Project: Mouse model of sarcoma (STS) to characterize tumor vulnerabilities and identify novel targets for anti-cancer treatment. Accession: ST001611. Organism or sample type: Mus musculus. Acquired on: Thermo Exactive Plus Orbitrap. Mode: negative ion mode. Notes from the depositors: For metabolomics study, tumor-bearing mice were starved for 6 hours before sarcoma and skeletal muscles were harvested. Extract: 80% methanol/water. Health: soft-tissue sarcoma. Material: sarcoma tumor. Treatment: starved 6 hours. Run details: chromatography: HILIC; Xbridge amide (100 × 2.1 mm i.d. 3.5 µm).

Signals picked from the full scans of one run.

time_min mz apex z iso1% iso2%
8.98 903.735 2.7e5 - - -
8.98 412.907 2.3e5 - - -
8.98 952.726 1.9e5 1 97 54
8.98 944.812 1.8e5 - - -
8.98 394.896 1.7e5 - - -
8.98 256.947 1.7e5 - - -
8.98 931.759 1.5e5 2 74 -
8.98 528.832 1.2e5 - - -
8.98 144.973 1.1e5 - - -
8.98 510.935 1.1e5 - - -
8.98 900.797 1.1e5 - - -
8.98 412.958 9.9e4 - - -
8.98 884.271 9.5e4 - - -
8.98 904.237 9.5e4 - - -
8.98 841.764 9.0e4 - - -
8.98 806.260 8.8e4 1 58 -
8.98 836.279 8.7e4 2 137 -
8.98 708.780 8.1e4 - - -
8.98 770.818 8.0e4 - - -
8.98 453.906 7.9e4 - - -
8.98 986.727 7.8e4 - - -
8.98 626.812 7.5e4 - - -
8.98 966.732 7.3e4 - - -
8.98 844.757 7.2e4 1 54 58
8.98 687.317 6.7e4 - - -
8.98 924.837 6.2e4 - - -
8.98 608.911 6.0e4 - - -
8.98 780.824 6.0e4 - - -
8.98 942.734 5.9e4 - - -
8.98 366.961 5.6e4 - - -
8.98 202.939 5.4e4 - - -
8.98 906.730 5.2e4 - - -
8.98 828.858 5.0e4 - - -
8.98 452.887 4.8e4 - - -
8.98 822.762 4.7e4 - - -
8.98 398.893 4.6e4 - - -
8.98 137.227 4.3e4 - - -
8.98 851.770 4.2e4 - - -
8.98 934.097 3.9e4 - - -
8.98 972.693 2.4e4 - - -
9.00 632.863 3.8e5 1 13 31
9.00 690.814 3.6e5 1 17 -
9.00 886.768 3.5e5 1 21 28
9.00 240.952 3.3e5 - - -
9.00 846.834 3.2e5 1 31 -
9.00 984.745 3.0e5 - - -
9.00 788.792 3.0e5 - - -
9.00 510.884 2.9e5 1 8 -
9.00 787.796 2.7e5 - - -
9.00 608.861 2.7e5 1 20 -
9.00 854.748 2.4e5 1 83 41
9.00 704.842 2.3e5 1 20 57
9.00 436.946 2.2e5 - - -
9.00 833.780 2.2e5 - - -
9.00 938.735 2.1e5 - - -
9.00 728.882 1.9e5 - - -
9.00 730.841 1.8e5 - - -
9.00 258.964 1.4e5 - - -
9.00 786.293 1.4e5 1 54 -
9.00 912.790 1.3e5 1 83 -
9.00 863.802 1.1e5 1 46 -
9.00 951.728 1.1e5 - - -
9.00 732.840 1.0e5 - - -
9.00 826.860 9.8e4 - - -
9.00 828.819 9.5e4 - - -
9.00 466.874 9.5e4 - - -
9.00 964.775 9.3e4 - - -
9.00 688.316 8.9e4 - - -
9.00 763.788 8.9e4 - - -
9.00 953.227 8.4e4 1 63 -
9.00 746.779 8.4e4 - - -
9.00 666.807 8.3e4 1 57 -
9.00 830.817 8.3e4 - - -
9.00 820.768 8.0e4 - - -
9.00 112.732 7.8e4 - - -
9.00 870.752 7.4e4 - - -
9.00 961.282 7.0e4 - - -
9.00 682.847 7.0e4 - - -
9.00 902.795 7.0e4 - - -
9.00 496.870 6.8e4 - - -
9.00 760.748 6.7e4 - - -
9.00 804.818 6.7e4 - - -
9.00 913.291 6.4e4 2 167 -
9.00 982.248 6.2e4 1 90 -
9.00 652.853 5.7e4 - - -
9.00 724.787 5.7e4 - - -
9.00 863.763 5.1e4 - - -
9.00 109.197 3.6e4 - - -
9.00 837.777 2.8e4 - - -
9.00 766.784 2.8e4 - - -
9.00 104.537 2.7e4 - - -
9.02 834.779 2.8e5 1 77 43
9.02 354.925 2.7e5 - - -
9.02 961.783 1.5e5 1 67 -
9.02 494.957 1.4e5 1 32 30
9.02 802.819 1.2e5 - - -
9.02 730.880 9.1e4 - - -
9.02 911.792 8.6e4 2 63 -
9.02 813.774 6.9e4 - - -
9.02 968.729 6.7e4 - - -
9.02 918.743 6.1e4 - - -
9.02 242.950 6.1e4 - - -
9.02 868.794 5.6e4 - - -
9.02 963.281 4.3e4 - - -
9.02 729.794 2.4e4 - - -
9.04 589.838 3.4e5 - - -
9.04 157.003 1.6e5 - - -
9.04 156.971 1.6e5 - - -
9.04 157.055 1.4e5 - - -
9.04 835.281 1.3e5 - - -
9.04 551.881 1.1e5 - - -
9.04 785.294 1.0e5 - - -
9.04 855.249 9.2e4 - - -
9.04 834.283 8.4e4 - - -
9.04 814.773 6.8e4 1 51 -
9.04 356.923 6.1e4 - - -
9.04 352.910 5.9e4 - - -
9.04 702.846 5.9e4 - - -
9.04 143.979 5.7e4 - - -
9.04 973.691 5.7e4 - - -
9.04 387.973 5.4e4 - - -
9.04 554.876 5.1e4 - - -
9.04 805.262 4.4e4 - - -
9.04 878.801 2.5e4 - - -
9.04 662.829 2.4e4 - - -
9.04 593.834 2.2e4 - - -
9.05 770.777 1.1e5 - - -
9.05 933.757 1.1e5 - - -
9.05 755.772 1.0e5 - - -
9.05 756.770 1.0e5 - - -
9.05 435.952 8.5e4 - - -
9.05 672.839 7.2e4 - - -
9.05 813.812 6.1e4 - - -
9.05 934.256 6.0e4 - - -
9.05 944.735 4.9e4 - - -
9.05 920.737 4.6e4 - - -
9.07 904.734 1.9e5 1 54 -
9.07 804.760 1.2e5 - - -
9.07 722.790 1.2e5 - - -
9.07 902.738 1.0e5 2 59 -
9.07 707.782 8.8e4 - - -
9.07 714.798 8.6e4 - - -
9.07 665.808 8.2e4 - - -
9.07 637.825 5.6e4 - - -
9.09 840.761 3.4e5 - - -
9.09 646.803 2.6e5 1 19 26
9.09 842.760 2.4e5 1 22 -
9.09 592.832 1.9e5 - - -
9.09 672.797 1.4e5 - - -
9.09 574.820 1.4e5 - - -
9.09 806.757 1.3e5 - - -
9.09 488.887 6.9e4 - - -
9.09 858.725 6.6e4 - - -
9.09 743.784 5.8e4 - - -
9.09 745.783 5.3e4 - - -
9.11 824.726 1.9e5 1 32 66
9.11 922.704 1.3e5 1 44 -
9.11 757.770 9.9e4 - - -
9.11 314.931 9.0e4 - - -
9.11 156.927 8.2e4 - - -
9.11 395.882 7.2e4 - - -
9.11 396.894 6.6e4 - - -
9.11 856.245 4.9e4 - - -
9.11 657.792 4.7e4 - - -
9.11 398.978 4.2e4 - - -
9.11 758.271 4.0e4 - - -
9.11 228.039 3.4e4 - - -
9.11 331.883 3.3e4 - - -
9.11 132.946 3.0e4 - - -
9.11 826.780 2.6e4 - - -
9.13 112.052 3.1e5 - - -
9.13 690.788 6.7e4 - - -
9.13 566.850 6.6e4 - - -
9.13 939.740 3.5e4 - - -
9.13 256.236 2.5e4 - - -
9.15 726.749 1.7e5 1 24 57
9.15 296.919 1.0e5 - - -
9.15 137.996 8.7e4 - - -
9.15 157.015 5.8e4 - - -
9.15 298.899 5.4e4 - - -
9.15 471.899 3.9e4 - - -
9.15 659.787 3.8e4 - - -
9.15 808.754 3.4e4 - - -
9.15 762.747 2.9e4 - - -
9.15 221.984 2.2e4 - - -
9.17 546.823 3.8e5 1 13 53
9.17 491.861 2.0e5 - - -
9.17 314.980 1.5e5 - - -
9.17 378.865 1.3e5 - - -
9.17 492.837 1.3e5 - - -
9.17 494.854 1.2e5 - - -
9.17 476.842 1.0e5 - - -
9.17 116.978 9.4e4 - - -
9.17 396.876 8.9e4 - - -
9.17 214.937 6.9e4 - - -
9.17 466.813 6.6e4 - - -
9.17 524.844 6.4e4 - - -
9.17 550.818 5.9e4 - - -
9.17 368.836 5.0e4 - - -
9.17 468.924 4.3e4 - - -
9.17 452.842 4.2e4 - - -
9.17 256.992 4.0e4 - - -
9.17 684.739 3.9e4 - - -
9.17 144.954 3.9e4 - - -
9.17 198.924 3.6e4 - - -
9.17 478.840 3.2e4 - - -
9.17 485.949 2.9e4 - - -
9.17 215.010 2.9e4 - - -
9.19 334.839 3.5e5 - - -
9.19 432.816 2.4e5 - - -
9.19 388.912 2.2e5 - - -
9.19 196.926 2.2e5 - - -
9.19 628.772 1.8e5 - - -
9.19 530.792 1.7e5 - - -
9.19 232.902 1.7e5 - - -
9.19 328.891 1.6e5 - - -
9.19 254.891 1.5e5 - - -
9.19 394.860 1.4e5 - - -
9.19 590.814 1.4e5 - - -
9.19 252.039 1.2e5 - - -
9.19 160.949 1.1e5 - - -
9.19 289.995 1.1e5 - - -
9.19 280.888 1.1e5 - - -
9.19 337.092 1.1e5 - - -
9.19 192.018 8.8e4 - - -
9.19 336.837 8.6e4 - - -
9.19 688.790 8.3e4 - - -
9.19 426.868 8.2e4 - - -
9.19 370.947 8.1e4 - - -
9.19 434.814 7.9e4 - - -
9.19 290.935 7.9e4 - - -
9.19 630.770 7.7e4 - - -
9.19 532.790 7.4e4 - - -
9.19 592.811 6.8e4 - - -
9.19 390.805 5.9e4 - - -
9.19 426.023 5.6e4 - - -
9.19 494.835 5.3e4 - - -
9.19 354.968 5.2e4 - - -
9.19 187.002 5.2e4 - - -
9.19 216.994 5.0e4 - - -
9.19 390.911 4.6e4 - - -
9.19 452.947 4.4e4 - - -
9.19 264.961 3.9e4 - - -
9.19 194.956 3.8e4 - - -
9.19 396.858 3.5e4 - - -
9.19 191.020 3.2e4 - - -
9.19 336.854 3.1e4 - - -
9.19 357.000 2.8e4 - - -
9.19 454.943 2.6e4 - - -
9.19 468.811 2.6e4 - - -
9.19 114.056 2.6e4 - - -
9.19 622.824 2.4e4 - - -
9.19 146.046 2.3e4 - - -
9.19 265.075 2.3e4 - - -
9.19 298.917 1.8e4 - - -
9.21 174.992 3.2e5 - - -
9.21 239.115 2.7e5 1 12 -
9.21 225.099 2.4e5 - - -
9.21 216.135 2.0e5 - - -
9.21 238.859 1.2e5 - - -
9.21 116.960 1.2e5 - - -
9.21 296.883 1.1e5 - - -
9.21 230.914 1.0e5 - - -
9.21 244.142 6.3e4 - - -
9.21 272.969 5.8e4 - - -
9.21 288.869 4.9e4 - - -
9.21 271.105 4.4e4 - - -
9.21 300.004 3.0e4 - - -
9.21 220.996 3.0e4 - - -
9.21 354.915 2.8e4 - - -
9.21 275.945 1.9e4 - - -
9.23 490.915 3.9e5 - - -
9.23 572.861 2.8e5 - - -
9.23 432.873 2.2e5 - - -
9.23 314.906 2.0e5 - - -
9.23 378.905 1.9e5 - - -
9.23 280.927 1.9e5 - - -
9.23 530.849 1.3e5 - - -
9.23 476.881 1.2e5 - - -
9.23 492.912 1.2e5 - - -
9.23 296.959 1.1e5 - - -
9.23 412.883 9.0e4 - - -
9.23 574.859 8.7e4 - - -
9.23 588.892 7.8e4 - - -
9.23 420.933 4.2e4 - - -
9.23 126.031 3.7e4 - - -
9.23 144.045 3.3e4 - - -
9.23 346.056 2.5e4 - - -
9.25 142.996 8.7e4 - - -
9.25 284.268 2.6e4 - - -
9.27 384.951 4.0e5 - - -
9.27 540.969 3.6e5 - - -
9.27 516.951 3.3e5 - - -
9.27 298.932 3.0e5 - - -
9.27 564.932 2.6e5 - - -
9.27 614.933 2.2e5 - - -
9.27 380.935 1.9e5 - - -
9.27 704.923 1.8e5 - - -
9.27 556.945 1.7e5 - - -
9.27 306.982 1.4e5 - - -
9.27 484.923 9.5e4 - - -
9.27 346.974 8.8e4 - - -
9.27 566.926 8.4e4 - - -
9.27 356.964 6.0e4 - - -
9.29 141.007 3.6e5 - - -
9.29 770.953 3.2e5 - - -
9.29 852.957 2.8e5 - - -
9.29 646.936 2.7e5 1 29 -
9.29 728.940 2.2e5 1 44 -
9.29 388.985 2.1e5 - - -
9.29 141.071 1.7e5 - - -
9.29 552.991 1.7e5 - - -
9.29 470.987 1.5e5 - - -
9.29 786.927 1.4e5 - - -
9.29 810.944 1.3e5 - - -
9.29 141.004 1.2e5 - - -
9.29 141.002 1.2e5 - - -
9.29 462.938 1.2e5 - - -
9.29 958.922 1.0e5 - - -
9.29 794.913 9.7e4 - - -
9.29 802.900 8.3e4 - - -
9.29 494.949 7.6e4 - - -
9.31 712.967 3.9e5 1 33 35
9.31 918.985 3.2e5 1 31 -
9.31 141.008 2.9e5 - - -
9.31 942.949 2.4e5 - - -
9.31 696.937 2.3e5 - - -
9.31 606.998 2.2e5 - - -
9.31 778.941 2.2e5 - - -
9.31 635.965 2.1e5 - - -
9.31 828.994 2.0e5 - - -
9.31 140.998 1.9e5 - - -
9.31 934.959 1.6e5 - - -
9.31 141.027 1.6e5 - - -
9.31 223.011 1.4e5 - - -
9.31 634.997 1.4e5 - - -
9.31 868.932 1.3e5 - - -
9.31 468.947 1.2e5 - - -
9.31 463.012 1.2e5 - - -
9.31 910.997 1.1e5 - - -
9.31 643.952 1.0e5 - - -
9.31 876.917 9.6e4 - - -
9.31 610.971 8.5e4 - - -
9.31 966.907 8.4e4 - - -
9.31 222.015 8.3e4 - - -
9.31 818.932 7.9e4 - - -
9.31 666.985 7.9e4 - - -
9.31 602.976 7.2e4 - - -
9.31 819.937 7.0e4 - - -
9.31 807.960 6.7e4 - - -
9.31 544.940 6.5e4 - - -
9.31 884.904 6.5e4 - - -
9.31 326.000 6.0e4 - - -
9.31 658.957 5.9e4 - - -
9.33 879.050 3.8e5 1 25 -
9.33 794.971 2.8e5 1 35 -
9.33 895.023 2.1e5 - - -
9.33 381.010 2.0e5 - - -
9.33 676.968 1.9e5 - - -
9.33 675.027 1.9e5 - - -
9.33 750.985 1.6e5 - - -
9.33 900.935 1.6e5 - - -
9.33 705.989 1.5e5 - - -
9.33 623.985 1.4e5 - - -
9.33 876.975 1.4e5 1 66 56
9.33 758.972 1.4e5 - - -
9.33 655.960 1.4e5 - - -
9.33 950.937 1.4e5 - - -
9.33 977.028 1.3e5 - - -
9.33 608.994 1.3e5 - - -
9.33 528.967 1.3e5 - - -
9.33 684.954 1.2e5 - - -
9.33 799.972 1.2e5 - - -
9.33 791.986 1.1e5 - - -
9.33 757.032 1.1e5 - - -
9.33 832.988 1.0e5 - - -
9.33 982.938 9.7e4 - - -
9.33 677.470 7.8e4 - - -
9.33 815.947 7.5e4 - - -
9.33 599.959 7.1e4 - - -
9.33 595.989 6.8e4 - - -
9.33 737.965 6.8e4 - - -
9.33 893.954 6.8e4 - - -
9.33 669.480 6.5e4 - - -
9.33 654.923 5.9e4 - - -
9.33 626.943 5.5e4 - - -
9.33 704.950 3.4e4 - - -
9.35 926.972 3.8e5 1 19 -
9.35 985.015 3.3e5 1 23 -
9.35 619.022 2.4e5 - - -
9.35 717.969 2.1e5 - - -
9.35 860.945 2.1e5 - - -
9.35 884.962 1.7e5 1 56 35
9.35 961.054 1.6e5 - - -
9.35 155.033 1.5e5 - - -
9.35 721.961 1.4e5 - - -
9.35 966.965 1.3e5 - - -
9.35 647.974 1.3e5 - - -
9.35 447.035 1.3e5 - - -
9.35 724.989 1.0e5 - - -
